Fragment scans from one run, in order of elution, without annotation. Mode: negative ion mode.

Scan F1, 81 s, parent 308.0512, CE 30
Peak m/z	Height
129.056	58
125.055	38
97.031	17
61.991	100
59.018	39

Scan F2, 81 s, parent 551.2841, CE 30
Peak m/z	Height
255.228	100
253.091	50
61.994	3

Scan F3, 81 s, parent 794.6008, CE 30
Peak m/z	Height
794.599	100
772.508	20
751.542	49
751.520	20
748.537	59
748.511	20
735.551	98
735.520	93
720.613	24
720.576	29
693.552	38
693.522	85
331.272	26
59.014	28

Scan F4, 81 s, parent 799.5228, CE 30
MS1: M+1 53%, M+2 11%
Peak m/z	Height
799.517	25
794.536	17
794.509	9
752.558	4
739.570	3
739.533	19
738.534	8
725.534	8
696.534	5
61.989	100

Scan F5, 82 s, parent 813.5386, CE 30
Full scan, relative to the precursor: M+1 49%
Peak m/z	Height
813.543	27
753.559	14
753.532	3
752.573	3
751.588	3
750.561	3
750.541	6
739.509	2
61.988	100

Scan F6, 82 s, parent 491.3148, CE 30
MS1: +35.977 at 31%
Peak m/z	Height
311.212	3
255.228	100
253.090	12
217.164	10

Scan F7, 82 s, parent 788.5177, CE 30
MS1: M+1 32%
Peak m/z	Height
752.548	33
750.599	5
750.549	100
748.538	24
748.497	7
728.541	7
570.483	11
568.465	3
464.299	4
89.023	3

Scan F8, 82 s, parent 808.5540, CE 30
Peak m/z	Height
788.535	9
772.524	30
758.585	6
756.619	6
748.573	15
748.534	100
748.506	62
568.468	15
179.055	12
61.990	4

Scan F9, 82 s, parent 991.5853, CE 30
Peak m/z	Height
931.544	66
750.555	22
699.340	4
681.330	4
673.357	15
655.353	8
655.331	62
647.338	16
629.305	6
397.133	12
379.119	10
275.200	21
240.049	100
196.061	10

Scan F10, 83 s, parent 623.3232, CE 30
Peak m/z	Height
579.249	9
515.236	3
336.228	2
327.231	100
283.238	15
253.092	25
225.287	2
112.041	2
111.019	85

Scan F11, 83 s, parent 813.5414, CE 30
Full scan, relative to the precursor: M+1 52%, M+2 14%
Peak m/z	Height
813.543	43
753.559	8
750.548	5
739.504	4
61.989	100

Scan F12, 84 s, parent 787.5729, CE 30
Peak m/z	Height
785.000	3
751.551	100
749.534	3
724.528	7
571.476	6
347.256	4
179.051	3

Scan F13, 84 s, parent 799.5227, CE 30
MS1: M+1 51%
Peak m/z	Height
799.532	25
753.575	4
752.555	5
739.533	9
725.528	5
61.989	100

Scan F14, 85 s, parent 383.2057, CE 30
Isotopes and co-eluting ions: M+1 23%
Peak m/z	Height
365.268	13
347.257	100
99.081	4
97.029	3

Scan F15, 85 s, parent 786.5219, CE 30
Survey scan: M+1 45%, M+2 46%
Peak m/z	Height
786.530	100
784.037	1
750.550	38
748.535	2

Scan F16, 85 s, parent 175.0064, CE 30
Peak m/z	Height
161.001	21
138.939	60
121.067	19
115.946	27
100.938	60
98.998	25
95.016	17
85.033	39
79.959	23
73.015	29
70.996	14
61.991	100
60.976	20
57.033	48

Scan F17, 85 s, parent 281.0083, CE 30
Peak m/z	Height
196.058	28
149.016	12
149.006	5
148.041	9
124.018	8
122.066	11
80.963	9
75.007	4
61.990	100
43.016	7
42.001	3

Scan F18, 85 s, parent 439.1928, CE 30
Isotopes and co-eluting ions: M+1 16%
Peak m/z	Height
137.061	14
83.049	11
71.013	49
61.988	100

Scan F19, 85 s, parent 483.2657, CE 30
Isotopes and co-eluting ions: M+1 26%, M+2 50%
Peak m/z	Height
483.265	57
255.256	3
255.231	100
152.996	13
111.020	20
61.988	8

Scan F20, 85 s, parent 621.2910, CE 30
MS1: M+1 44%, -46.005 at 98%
Peak m/z	Height
621.293	86
577.239	100
385.209	4
268.090	6
111.020	39

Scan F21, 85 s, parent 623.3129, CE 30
Peak m/z	Height
327.229	53
283.249	5
283.234	3
253.088	23
119.036	4
111.019	100

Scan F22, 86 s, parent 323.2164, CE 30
Peak m/z	Height
139.037	100
99.047	84
66.000	69

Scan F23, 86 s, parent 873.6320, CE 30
Peak m/z	Height
873.635	100
61.990	19

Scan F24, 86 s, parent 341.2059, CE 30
Peak m/z	Height
239.024	100
196.064	57
161.048	41
146.076	20
124.039	18
97.028	42
59.019	8

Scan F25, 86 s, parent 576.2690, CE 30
Peak m/z	Height
280.237	55
253.086	9
61.989	100

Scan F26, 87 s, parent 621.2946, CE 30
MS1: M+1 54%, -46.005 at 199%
Peak m/z	Height
621.292	100
577.274	6
577.240	60
513.243	12
111.019	53

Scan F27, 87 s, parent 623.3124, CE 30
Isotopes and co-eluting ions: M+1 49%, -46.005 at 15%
Peak m/z	Height
623.312	51
327.250	8
327.228	11
283.241	2
275.215	2
253.090	17
113.031	3
111.019	100

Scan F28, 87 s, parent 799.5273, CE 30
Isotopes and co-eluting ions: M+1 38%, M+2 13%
Peak m/z	Height
799.535	22
772.525	10
739.556	4
739.523	4
61.989	100

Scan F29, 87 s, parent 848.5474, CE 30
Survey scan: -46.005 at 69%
Peak m/z	Height
814.598	3
810.649	2
796.598	2
788.521	5
750.552	2
736.535	100
556.486	3
336.224	3
335.220	3
179.056	2

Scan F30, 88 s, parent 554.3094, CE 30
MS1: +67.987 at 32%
Peak m/z	Height
365.270	20
335.220	20
277.209	30
275.200	18
253.095	31
175.004	19
143.048	4
113.030	19
61.990	100
42.000	18

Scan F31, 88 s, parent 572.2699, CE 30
Peak m/z	Height
365.271	6
347.269	4
276.203	100
275.199	72
254.093	6
253.094	16
231.213	2
61.989	34

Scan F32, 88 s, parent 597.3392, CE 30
Peak m/z	Height
360.181	6
301.215	100
257.225	6
253.093	14
111.020	9

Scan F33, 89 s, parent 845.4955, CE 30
Peak m/z	Height
845.494	11
813.588	5
809.634	16
771.576	61
357.213	3
335.219	94
333.201	100
61.989	40

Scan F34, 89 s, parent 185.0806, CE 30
Peak m/z	Height
108.027	100
44.998	97

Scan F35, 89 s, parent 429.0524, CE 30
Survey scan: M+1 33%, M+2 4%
Peak m/z	Height
411.029	100
384.029	35
243.035	22
240.065	22
196.056	32
78.918	13
61.988	14
59.014	24
57.976	16

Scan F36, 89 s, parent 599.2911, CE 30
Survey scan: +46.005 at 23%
Peak m/z	Height
599.287	100
303.234	94
111.020	40
89.025	11
87.010	31

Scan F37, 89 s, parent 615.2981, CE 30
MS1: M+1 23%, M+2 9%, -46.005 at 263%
Peak m/z	Height
331.273	20
103.003	100
75.009	24

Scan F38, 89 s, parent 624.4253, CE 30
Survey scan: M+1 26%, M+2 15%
Peak m/z	Height
624.427	100
327.249	1
327.231	2
284.234	2
111.021	9

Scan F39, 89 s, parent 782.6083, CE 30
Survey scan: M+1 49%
Peak m/z	Height
782.602	100
602.548	3
119.033	5

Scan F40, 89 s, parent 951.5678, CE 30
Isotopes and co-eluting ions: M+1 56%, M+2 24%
Peak m/z	Height
951.570	100
919.547	9
863.484	3

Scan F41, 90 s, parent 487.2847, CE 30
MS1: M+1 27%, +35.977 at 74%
Peak m/z	Height
347.260	9
307.185	18
289.182	7
271.170	2
253.093	11
251.199	100
197.081	2
135.118	3

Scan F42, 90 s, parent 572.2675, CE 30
Peak m/z	Height
365.265	6
276.203	100
275.198	64
254.097	8
253.092	22
232.213	2
61.989	48

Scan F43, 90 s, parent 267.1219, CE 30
Peak m/z	Height
171.142	15
164.036	57
149.006	95
133.066	13
98.962	44
98.955	100
96.962	66
87.008	62
61.993	9

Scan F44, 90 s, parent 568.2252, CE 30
Peak m/z	Height
379.264	100
61.988	27

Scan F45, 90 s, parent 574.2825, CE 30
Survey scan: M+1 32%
Peak m/z	Height
278.220	8
277.214	10
275.199	7
253.097	4
61.989	100

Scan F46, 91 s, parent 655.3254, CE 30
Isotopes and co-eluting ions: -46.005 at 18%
Peak m/z	Height
511.277	4
275.203	100
253.091	23
143.037	4
59.017	2

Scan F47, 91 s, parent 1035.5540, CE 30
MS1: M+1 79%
Peak m/z	Height
1035.559	100
103.007	32

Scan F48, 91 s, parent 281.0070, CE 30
Peak m/z	Height
149.011	2
75.008	2
61.989	100
59.016	2

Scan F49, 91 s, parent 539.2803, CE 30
Peak m/z	Height
359.222	100
350.203	26
303.227	48
303.194	10
303.163	19
297.217	5
253.096	27
241.163	17
153.095	14
61.988	2

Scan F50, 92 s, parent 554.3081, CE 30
Peak m/z	Height
365.274	10
347.261	20
275.204	17
253.097	13
175.005	10
61.989	100
41.999	19

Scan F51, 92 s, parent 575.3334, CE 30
Peak m/z	Height
279.229	100
277.213	19
276.198	2
253.093	14
61.989	61

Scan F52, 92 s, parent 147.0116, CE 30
Peak m/z	Height
61.989	100

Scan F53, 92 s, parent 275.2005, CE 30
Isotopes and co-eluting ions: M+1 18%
Peak m/z	Height
275.198	23
59.014	100

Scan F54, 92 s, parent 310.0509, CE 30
Peak m/z	Height
61.989	100

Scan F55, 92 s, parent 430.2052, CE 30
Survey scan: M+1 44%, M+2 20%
Peak m/z	Height
412.048	35
175.002	28
165.051	11
144.005	20
61.989	100
57.976	16

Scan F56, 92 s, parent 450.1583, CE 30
Peak m/z	Height
196.072	55
61.988	100

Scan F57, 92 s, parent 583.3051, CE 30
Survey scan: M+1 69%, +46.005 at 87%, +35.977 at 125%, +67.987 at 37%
Peak m/z	Height
569.262	21
287.201	73
273.186	100
253.090	96

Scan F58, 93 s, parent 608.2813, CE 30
Peak m/z	Height
532.176	100
531.157	5
95.975	4

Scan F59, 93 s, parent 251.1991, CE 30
Peak m/z	Height
61.990	100

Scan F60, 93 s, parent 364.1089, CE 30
Peak m/z	Height
124.047	100
119.949	98
61.989	24
57.973	46

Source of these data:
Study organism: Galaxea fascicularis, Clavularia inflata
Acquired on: ABI Sciex 6600 TripleTOF
Study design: Two symbiotic corals, the stony coral Galaxea fascicularis and the soft coral Clavularia inflata, were exposed to acute heat stress (33 °C for 72 h) or kept at 27 °C. Whole holobiont metabolomes were compared to identify lineage-specific thermal responses.
Time: 72 h
Method: HILIC, negative mode
Treatment: heat stress (33 °C)
Material: whole coral holobiont
Sample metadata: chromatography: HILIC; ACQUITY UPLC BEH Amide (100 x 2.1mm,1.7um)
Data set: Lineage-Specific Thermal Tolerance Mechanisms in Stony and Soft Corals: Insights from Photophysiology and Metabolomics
